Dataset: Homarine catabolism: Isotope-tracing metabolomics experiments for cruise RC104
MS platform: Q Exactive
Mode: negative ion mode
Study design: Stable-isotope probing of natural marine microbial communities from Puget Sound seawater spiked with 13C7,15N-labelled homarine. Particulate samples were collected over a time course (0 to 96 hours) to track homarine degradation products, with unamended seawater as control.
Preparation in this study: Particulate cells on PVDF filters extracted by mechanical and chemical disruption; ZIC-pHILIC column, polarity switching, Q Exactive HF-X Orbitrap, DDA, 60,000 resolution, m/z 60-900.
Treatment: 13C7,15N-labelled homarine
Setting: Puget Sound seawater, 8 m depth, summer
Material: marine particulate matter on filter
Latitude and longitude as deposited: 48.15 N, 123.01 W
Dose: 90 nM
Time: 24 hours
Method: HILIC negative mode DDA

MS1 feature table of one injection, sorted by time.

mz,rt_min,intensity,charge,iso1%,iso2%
238.8883,8.54,1.4e4,-,-,-
84.9499,8.54,1.3e4,-,-,-
98.9325,8.56,1.9e4,-,-,-
242.0778,8.56,1.8e4,-,-,-
178.9332,8.56,1.5e4,-,-,-
204.9125,8.59,4.5e4,-,-,-
121.0282,8.59,2.0e4,-,-,-
136.8620,8.61,3.3e4,-,-,-
146.0448,8.61,2.8e4,-,-,-
228.9315,8.63,7.6e4,-,-,-
103.9977,8.63,7.4e4,-,-,-
134.8651,8.63,6.2e4,-,-,-
222.9143,8.63,5.6e4,-,-,-
133.0589,8.65,2.1e4,-,-,-
140.9645,8.65,1.8e4,-,-,-
92.9277,8.65,1.6e4,-,-,-
235.9532,8.67,3.4e4,-,-,-
176.0920,8.70,3.7e4,-,-,-
262.9073,8.70,3.1e4,-,-,-
182.9305,8.70,1.5e4,-,-,-
251.0317,8.70,1.2e4,-,-,-
188.9386,8.72,8.2e4,-,-,-
212.1322,8.72,3.6e4,-,-,-
194.9391,8.72,2.6e4,-,-,-
156.9422,8.74,8.8e4,-,-,-
61.1150,8.74,8.2e4,-,-,-
211.2792,8.74,5.0e4,-,-,-
328.8791,8.74,2.1e4,-,-,-
248.9730,8.74,1.3e4,-,-,-
61.0090,8.74,1.3e4,-,-,-
121.0282,8.77,2.2e4,-,-,-
158.9554,8.77,2.0e4,-,-,-
200.0934,8.77,1.4e4,-,-,-
110.0235,8.77,1.2e4,-,-,-
178.8146,8.79,9.6e4,-,-,-
176.8165,8.79,6.7e4,-,-,-
180.8118,8.79,2.9e4,-,-,-
250.0365,8.79,1.7e4,-,-,-
172.9570,8.81,9.8e4,-,-,-
212.0170,8.81,5.0e4,-,-,-
244.9055,8.81,2.8e4,-,-,-
212.1243,8.81,1.4e4,-,-,-
172.0232,8.84,7.1e4,-,-,-
159.0667,8.84,4.7e4,-,-,-
158.8503,8.84,2.7e4,-,-,-
202.0728,8.84,2.0e4,-,-,-
123.0188,8.84,1.6e4,-,-,-
160.8483,8.85,3.3e4,-,-,-
94.9917,8.85,2.7e4,-,-,-
106.9796,8.85,1.8e4,-,-,-
132.0192,8.85,1.3e4,-,-,-
473.2823,8.85,1.3e4,-,-,-
133.0145,8.88,2.3e4,-,-,-
171.0667,8.90,6.5e4,-,-,-
137.0346,8.90,3.3e4,-,-,-
90.0085,8.90,3.2e4,-,-,-
100.0391,8.90,2.4e4,-,-,-
133.0396,8.90,2.1e4,-,-,-
210.0777,8.90,1.4e4,-,-,-
134.0348,8.92,7.7e4,-,-,-
148.0506,8.92,7.2e4,-,-,-
131.0352,8.92,6.9e4,-,-,-
150.0663,8.92,5.9e4,-,-,-
157.0510,8.92,5.7e4,-,-,-
95.0238,8.92,4.1e4,-,-,-
121.0395,8.92,3.4e4,-,-,-
224.8751,8.92,2.0e4,-,-,-
127.0502,8.92,1.5e4,-,-,-
186.0777,8.94,4.3e4,-,-,-
146.0350,8.94,2.0e4,-,-,-
288.7891,8.94,1.7e4,-,-,-
91.0208,8.97,6.7e4,-,-,-
226.8731,8.97,2.3e4,-,-,-
61.0257,8.97,2.3e4,-,-,-
61.1149,8.99,8.9e4,-,-,-
185.0825,8.99,1.9e4,-,-,-
152.8860,8.99,1.4e4,-,-,-
208.1099,9.02,8.9e4,2,35,-
222.8170,9.02,4.4e4,-,-,-
212.1228,9.02,2.0e4,-,-,-
121.0508,9.03,8.2e4,-,-,-
175.0617,9.03,4.4e4,-,-,-
92.0493,9.03,3.6e4,-,-,-
144.0557,9.03,3.3e4,-,-,-
61.0136,9.03,2.6e4,-,-,-
172.0620,9.03,2.6e4,-,-,-
220.8189,9.03,1.7e4,-,-,-
107.0367,9.03,1.4e4,-,-,-
418.2318,9.03,1.4e4,-,-,-
123.6867,9.03,1.2e4,-,-,-
299.6850,9.05,8.1e4,-,-,-
163.0616,9.05,5.5e4,-,-,-
138.0662,9.05,4.5e4,-,-,-
149.0459,9.05,3.1e4,-,-,-
224.8149,9.05,2.3e4,-,-,-
173.0824,9.05,2.2e4,-,-,-
65.0132,9.07,1.0e5,-,-,-
122.0348,9.07,6.8e4,-,-,-
107.0238,9.07,6.3e4,-,-,-
379.6004,9.07,5.0e4,-,-,-
93.0082,9.07,3.8e4,-,-,-
177.0774,9.07,2.9e4,-,-,-
187.0617,9.07,2.9e4,-,-,-
113.0345,9.07,2.0e4,-,-,-
61.0048,9.07,1.9e4,-,-,-
135.0553,9.07,1.8e4,-,-,-
160.0507,9.07,1.5e4,-,-,-
205.9002,9.09,7.3e4,-,-,-
61.0362,9.09,6.9e4,-,-,-
212.8740,9.09,5.0e4,-,-,-
233.9317,9.09,4.3e4,-,-,-
468.8639,9.09,2.9e4,-,-,-
209.9484,9.09,2.8e4,-,-,-
101.0344,9.09,2.7e4,-,-,-
290.0067,9.09,2.5e4,-,-,-
345.8779,9.09,2.3e4,-,-,-
358.8557,9.09,1.6e4,-,-,-
78.9305,9.09,1.6e4,-,-,-
457.8669,9.11,6.4e4,-,-,-
459.8651,9.11,5.1e4,-,-,-
211.2793,9.11,5.0e4,-,-,-
360.8712,9.11,4.0e4,-,-,-
307.6773,9.11,3.9e4,-,-,-
455.8688,9.11,3.8e4,-,-,-
343.8799,9.11,2.6e4,-,-,-
74.0233,9.11,2.0e4,-,-,-
348.7310,9.11,1.3e4,-,-,-
387.6706,9.13,6.1e4,-,-,-
162.8400,9.13,6.1e4,-,-,-
388.6390,9.13,2.3e4,-,-,-
332.8827,9.13,2.3e4,-,-,-
470.8618,9.16,4.5e4,-,-,-
180.8413,9.16,3.5e4,-,-,-
472.8596,9.16,3.0e4,-,-,-
171.8469,9.16,3.0e4,-,-,-
94.9125,9.16,2.6e4,-,-,-
447.7861,9.16,1.9e4,-,-,-
80.9286,9.16,1.9e4,-,-,-
386.6411,9.16,1.9e4,-,-,-
264.7363,9.16,1.8e4,-,-,-
158.8441,9.18,6.2e4,-,-,-
203.9022,9.18,3.8e4,-,-,-
61.0147,9.18,3.1e4,-,-,-
178.8433,9.18,2.7e4,-,-,-
206.1624,9.18,2.5e4,-,-,-
235.9298,9.18,2.2e4,-,-,-
87.0075,9.18,1.8e4,-,-,-
329.6571,9.18,1.6e4,-,-,-
236.0784,9.18,1.4e4,-,-,-
169.8487,9.20,8.3e4,-,-,-
61.9980,9.20,4.5e4,-,-,-
300.6842,9.20,3.7e4,-,-,-
116.0705,9.20,3.1e4,-,-,-
160.9485,9.20,1.5e4,-,-,-
393.6644,9.22,6.5e4,-,-,-
417.2281,9.22,4.1e4,-,-,-
286.7309,9.22,3.7e4,-,-,-
198.7984,9.22,2.5e4,-,-,-
200.7960,9.22,1.8e4,-,-,-
278.7159,9.22,1.7e4,-,-,-
331.6549,9.22,1.6e4,-,-,-
207.8983,9.24,3.5e4,-,-,-
245.8078,9.24,1.9e4,-,-,-
80.9289,9.24,1.8e4,-,-,-
138.0186,9.24,1.7e4,-,-,-
292.0047,9.24,1.7e4,-,-,-
98.0235,9.26,3.6e4,-,-,-
162.9003,9.26,2.6e4,-,-,-
100.0391,9.26,2.1e4,-,-,-
226.7604,9.28,9.7e4,-,-,-
354.8773,9.28,4.4e4,-,-,-
134.0713,9.28,4.0e4,-,-,-
96.9105,9.28,2.9e4,-,-,-
199.1696,9.28,1.8e4,-,-,-
227.2011,9.30,2.2e4,-,-,-
228.8770,9.30,1.7e4,-,-,-
94.0285,9.30,1.6e4,-,-,-
371.6088,9.32,4.4e4,-,-,-
164.8983,9.32,2.5e4,-,-,-
288.7893,9.32,2.2e4,-,-,-
117.0183,9.32,1.4e4,-,-,-
211.2794,9.34,5.6e4,-,-,-
279.7557,9.34,4.7e4,-,-,-
154.8839,9.34,2.2e4,-,-,-
162.9591,9.34,2.1e4,-,-,-
467.6457,9.34,1.8e4,-,-,-
80.7279,9.34,1.5e4,-,-,-
306.6779,9.36,9.7e4,-,-,-
300.6843,9.36,4.4e4,-,-,-
111.0188,9.36,3.4e4,-,-,-
149.0459,9.36,2.6e4,-,-,-
96.0078,9.36,2.1e4,-,-,-
61.0200,9.36,2.0e4,-,-,-
172.0619,9.36,1.9e4,-,-,-
348.7314,9.36,1.8e4,-,-,-
280.7141,9.36,1.6e4,-,-,-
113.0344,9.36,1.6e4,-,-,-
160.9485,9.36,1.6e4,-,-,-
116.0242,9.36,1.5e4,-,-,-
151.0602,9.39,5.4e4,-,-,-
63.9994,9.39,3.6e4,-,-,-
153.0660,9.39,2.4e4,-,-,-
139.9745,9.39,1.4e4,-,-,-
239.1398,9.41,2.1e4,-,-,-
290.6951,9.41,1.9e4,-,-,-
226.8729,9.41,1.6e4,-,-,-
310.6743,9.41,1.4e4,-,-,-
90.0085,9.43,3.2e4,-,-,-
93.0164,9.43,2.5e4,-,-,-
108.0191,9.43,2.2e4,-,-,-
115.0025,9.43,1.8e4,-,-,-
388.6389,9.43,1.8e4,-,-,-
120.9081,9.45,4.7e4,-,-,-
230.9870,9.45,2.6e4,-,-,-
166.9565,9.45,2.3e4,-,-,-
82.9528,9.45,2.1e4,-,-,-
87.0439,9.47,4.6e4,-,-,-
131.0351,9.47,4.6e4,-,-,-
157.0511,9.47,4.2e4,-,-,-
212.1307,9.47,3.9e4,-,-,-
232.9850,9.47,2.1e4,-,-,-
473.2822,9.47,1.7e4,-,-,-
129.9586,9.47,1.5e4,-,-,-
118.9102,9.49,4.6e4,-,-,-
212.1324,9.49,3.6e4,-,-,-
189.0774,9.49,1.7e4,-,-,-
302.6826,9.51,8.6e4,-,-,-
254.8819,9.51,7.7e4,-,-,-
167.8507,9.51,6.5e4,-,-,-
275.7597,9.51,4.7e4,-,-,-
284.7330,9.51,4.1e4,-,-,-
87.0075,9.51,2.1e4,-,-,-
424.7099,9.51,1.7e4,-,-,-
184.8824,9.51,1.6e4,-,-,-
168.0493,9.51,1.6e4,-,-,-
117.0909,9.51,1.5e4,-,-,-
61.0081,9.51,1.5e4,-,-,-
114.0548,9.53,1.0e5,-,-,-
121.0283,9.53,3.6e4,-,-,-
216.7998,9.53,2.2e4,-,-,-
116.9584,9.53,2.0e4,-,-,-
123.6670,9.53,1.4e4,-,-,-
277.7576,9.55,7.8e4,-,-,-
211.2792,9.55,4.8e4,-,-,-
212.0256,9.55,2.1e4,-,-,-
258.9078,9.55,2.0e4,-,-,-
222.9143,9.55,1.8e4,-,-,-
224.8751,9.55,1.6e4,-,-,-
300.6840,9.57,4.1e4,-,-,-
158.8502,9.57,2.1e4,-,-,-
61.0047,9.57,2.1e4,-,-,-
176.9830,9.57,1.3e4,-,-,-
61.0162,9.59,3.2e4,-,-,-
61.0023,9.59,1.6e4,-,-,-
146.0237,9.61,2.5e4,-,-,-
256.9099,9.61,2.3e4,-,-,-
118.0035,9.61,1.9e4,-,-,-
199.1696,9.61,1.7e4,-,-,-
171.1382,9.61,1.7e4,-,-,-
196.8004,9.61,1.6e4,-,-,-
144.9205,9.61,1.6e4,-,-,-
329.6571,9.63,4.4e4,-,-,-
300.6848,9.63,4.0e4,-,-,-
154.8839,9.63,1.9e4,-,-,-
188.9386,9.63,1.6e4,-,-,-
331.6551,9.65,5.3e4,-,-,-
345.7186,9.65,4.8e4,-,-,-
308.6760,9.65,4.5e4,-,-,-
333.6524,9.65,3.3e4,-,-,-
74.9925,9.65,3.1e4,-,-,-
157.0509,9.65,2.1e4,-,-,-
174.9770,9.65,1.8e4,-,-,-
80.9289,9.65,1.5e4,-,-,-
280.7141,9.65,1.5e4,-,-,-
165.8935,9.67,8.1e4,-,-,-
285.7074,9.67,5.0e4,-,-,-
347.7165,9.67,3.0e4,-,-,-
283.7097,9.67,2.3e4,-,-,-
125.8980,9.67,2.2e4,-,-,-
93.0333,9.69,1.1e5,-,-,-
287.7051,9.69,5.1e4,-,-,-
61.0169,9.69,4.2e4,-,-,-
301.7691,9.69,2.4e4,-,-,-
231.8099,9.69,2.2e4,-,-,-
93.0081,9.69,2.0e4,-,-,-
146.0965,9.69,1.8e4,-,-,-
157.0148,9.72,1.0e5,-,-,-
243.7550,9.72,8.0e4,-,-,-
257.7333,9.72,7.9e4,-,-,-
141.0004,9.72,6.7e4,-,-,-
254.7338,9.72,6.1e4,-,-,-
239.7600,9.72,5.4e4,-,-,-
125.8991,9.72,2.8e4,-,-,-
212.1233,9.72,1.6e4,-,-,-
240.7832,9.72,1.6e4,-,-,-
109.0759,9.72,1.5e4,-,-,-
258.7327,9.74,4.1e4,-,-,-
212.0184,9.74,3.8e4,-,-,-
262.7283,9.74,2.9e4,-,-,-
233.8079,9.74,2.4e4,-,-,-
256.7351,9.74,2.2e4,-,-,-
255.8219,9.74,1.3e4,-,-,-
259.7313,9.76,6.4e4,-,-,-
260.7302,9.76,4.1e4,-,-,-
123.9009,9.76,4.1e4,-,-,-
261.7290,9.76,3.5e4,-,-,-
210.9492,9.76,2.4e4,-,-,-
226.8792,9.76,1.9e4,-,-,-
211.2793,9.79,5.0e4,-,-,-
228.8770,9.79,3.0e4,-,-,-
257.8191,9.79,1.8e4,-,-,-
128.0342,9.79,1.4e4,-,-,-
180.8122,9.80,6.4e4,-,-,-
215.7807,9.80,3.5e4,-,-,-
182.8098,9.80,3.2e4,-,-,-
61.9980,9.80,3.1e4,-,-,-
210.7831,9.80,2.1e4,-,-,-
296.6892,9.80,1.3e4,-,-,-
213.7834,9.82,6.1e4,-,-,-
211.7857,9.82,3.8e4,-,-,-
116.8921,9.82,3.0e4,-,-,-
255.7355,9.82,2.7e4,-,-,-
65.9972,9.82,2.7e4,-,-,-
216.7800,9.82,2.4e4,-,-,-
332.8828,9.82,2.0e4,-,-,-
242.1032,9.82,1.9e4,-,-,-
235.9298,9.82,1.8e4,-,-,-
204.7935,9.82,1.6e4,-,-,-
194.8353,9.82,1.5e4,-,-,-
211.9462,9.84,4.8e4,-,-,-
187.8603,9.84,3.3e4,-,-,-
214.7826,9.84,3.1e4,-,-,-
128.8909,9.84,2.2e4,-,-,-
118.9505,9.84,1.5e4,-,-,-
201.8577,9.84,1.4e4,-,-,-
201.8014,9.86,6.3e4,-,-,-
118.8892,9.86,2.3e4,-,-,-
298.6868,9.86,2.2e4,-,-,-
189.8573,9.86,2.1e4,-,-,-
179.8410,9.86,2.1e4,-,-,-
330.8847,9.86,1.9e4,-,-,-
199.8598,9.86,1.8e4,-,-,-
117.0909,9.86,1.5e4,-,-,-
248.9731,9.86,1.3e4,-,-,-
162.8397,9.89,6.8e4,-,-,-
158.8441,9.89,6.3e4,-,-,-
207.8982,9.89,4.4e4,-,-,-
233.9317,9.89,4.1e4,-,-,-
252.8839,9.91,6.9e4,-,-,-
131.0351,9.91,5.1e4,-,-,-
193.8149,9.91,3.4e4,-,-,-
143.9114,9.91,3.0e4,-,-,-
149.0445,9.91,2.3e4,-,-,-
310.9279,9.91,1.9e4,-,-,-
177.8440,9.91,1.9e4,-,-,-
134.0348,9.93,7.1e4,-,-,-
133.0508,9.93,5.5e4,-,-,-
68.0129,9.93,5.3e4,-,-,-
168.8352,9.93,5.2e4,-,-,-
111.0551,9.93,4.5e4,-,-,-
165.0184,9.93,3.6e4,-,-,-
141.9134,9.93,3.4e4,-,-,-
356.8576,9.93,2.6e4,-,-,-
374.8682,9.93,1.8e4,-,-,-
149.0459,9.93,1.6e4,-,-,-
61.0016,9.93,1.5e4,-,-,-
218.7776,9.93,1.4e4,-,-,-
136.0505,9.95,6.7e4,-,-,-
253.0926,9.95,5.3e4,-,-,-
203.9022,9.95,3.9e4,-,-,-
141.0659,9.95,3.4e4,-,-,-
314.9233,9.95,2.3e4,-,-,-
212.7849,9.95,1.7e4,-,-,-
173.0459,9.95,1.5e4,-,-,-
187.0618,9.95,1.4e4,-,-,-
205.9002,9.97,7.8e4,-,-,-
220.8934,9.97,5.7e4,-,-,-
335.0170,9.97,5.0e4,-,-,-
118.8893,9.97,4.9e4,-,-,-
171.0668,9.97,4.6e4,-,-,-
146.9649,9.97,3.5e4,-,-,-
312.9257,9.97,3.2e4,-,-,-
206.7913,9.97,3.0e4,-,-,-
188.0920,9.97,2.9e4,-,-,-
376.8660,9.97,2.2e4,-,-,-
358.8556,9.97,2.1e4,-,-,-
212.9598,9.97,1.4e4,-,-,-
107.0367,9.97,1.4e4,-,-,-
216.8975,9.99,6.8e4,-,-,-
159.9045,9.99,6.2e4,-,-,-
333.0188,9.99,5.0e4,-,-,-
163.8386,9.99,3.6e4,-,-,-
174.8385,9.99,3.4e4,-,-,-
172.9478,9.99,3.2e4,-,-,-
208.7889,9.99,3.1e4,-,-,-
268.9759,9.99,2.9e4,-,-,-
209.9336,9.99,2.0e4,-,-,-
200.0934,9.99,1.9e4,-,-,-
161.9505,9.99,1.6e4,-,-,-
156.0556,9.99,1.2e4,-,-,-
